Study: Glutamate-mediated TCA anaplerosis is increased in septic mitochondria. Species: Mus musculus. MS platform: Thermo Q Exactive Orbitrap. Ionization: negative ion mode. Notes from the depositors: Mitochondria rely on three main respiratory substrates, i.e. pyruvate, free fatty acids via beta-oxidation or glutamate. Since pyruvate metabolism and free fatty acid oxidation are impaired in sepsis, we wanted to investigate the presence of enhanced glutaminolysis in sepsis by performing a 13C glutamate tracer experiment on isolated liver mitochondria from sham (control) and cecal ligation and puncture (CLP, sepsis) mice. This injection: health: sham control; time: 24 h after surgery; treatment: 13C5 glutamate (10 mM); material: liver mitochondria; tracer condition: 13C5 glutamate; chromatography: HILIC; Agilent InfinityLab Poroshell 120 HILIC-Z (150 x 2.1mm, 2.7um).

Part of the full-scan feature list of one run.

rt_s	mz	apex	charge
1557	223.021	2.6e6	-
1557	127.001	1.2e6	-
1557	98.061	9.7e5	1
1557	185.044	8.5e5	1
1557	296.188	7.4e5	-
1557	270.245	3.1e5	1
1557	305.024	1.5e6	-
1559	305.083	3.4e5	-
1559	404.257	2.7e5	1
1559	371.256	2.4e5	1
1560	284.188	2.6e5	-
1560	297.219	2.0e5	-
1561	322.164	2.5e6	1
1561	170.119	1.6e6	1
1561	300.219	2.1e5	-
1562	404.168	7.1e5	1
1562	314.198	6.3e5	1
1562	188.112	3.8e5	-
1562	236.079	3.5e5	-
1562	143.072	2.1e5	-
1563	209.155	1.5e6	1
1563	253.145	1.4e6	1
1563	335.148	2.3e5	-
1563	257.188	2.7e5	-
1565	209.086	7.0e5	1
1565	427.356	3.0e5	1
1565	279.161	2.8e5	-
1565	367.334	2.7e5	1
1568	321.129	1.9e6	1
1568	596.289	2.8e5	1
1568	284.224	1.9e5	-
1569	342.302	3.9e5	1
1570	359.256	2.5e5	-
1570	286.203	1.4e6	1
1570	318.229	7.6e5	1
1571	512.270	6.0e5	1
1571	339.230	4.4e5	1
1571	294.185	3.8e5	1
1571	319.217	2.9e5	-
1571	272.188	2.0e5	-
1572	226.182	3.9e6	1
1572	343.261	1.7e6	1
1572	283.240	8.8e5	1
1572	286.167	2.8e5	-
1573	187.134	3.7e5	-
1573	298.276	3.0e5	1
1574	208.135	5.0e5	1
1574	230.177	3.1e6	1
1574	252.074	4.7e5	-
1575	498.291	5.8e5	1
1576	298.203	4.5e6	1
1576	380.206	7.8e5	1
1576	145.087	2.7e6	1
1577	213.150	6.7e5	1
1578	227.130	4.3e6	1
1578	102.056	2.5e5	-
1578	183.139	1.4e6	1
1578	281.144	4.0e5	-
1580	241.050	4.3e5	-
1580	315.182	3.7e5	1
1580	363.230	2.4e5	-
1580	345.016	6.1e5	1
1580	427.020	2.1e5	-
1581	277.029	1.9e5	-
1582	143.108	2.5e6	1
1582	282.208	9.3e5	1
1582	381.238	2.2e5	-
1583	263.013	5.7e5	-
1583	225.111	4.7e5	-
1585	371.256	5.7e5	1
1585	251.214	2.5e5	-
1586	297.048	4.8e5	-
1586	192.140	3.1e5	1
1586	223.135	2.6e5	-
1587	242.177	1.6e6	1
1587	279.209	1.4e6	1
1587	223.182	7.4e5	1
1587	337.287	2.9e5	1
1587	215.166	3.4e5	-
1588	445.188	6.5e5	1
1588	243.172	2.7e5	-
1590	87.045	4.8e6	-
1590	281.224	3.3e6	1
1590	186.150	2.4e5	-
1590	222.187	2.4e5	-
1590	301.112	2.0e5	-
1591	240.060	5.1e5	-
1591	87.045	4.3e6	-
1591	239.060	2.8e6	1
1591	252.198	2.1e5	-
1591	393.350	2.0e5	1
1592	296.188	9.3e5	1
1593	223.029	4.0e6	1
1593	224.029	6.1e5	-
1593	228.161	2.5e6	1
1593	310.203	7.3e5	1
1594	195.140	3.4e5	-
1594	334.251	8.9e5	1
1594	415.319	3.1e5	1
1596	224.166	4.9e6	-
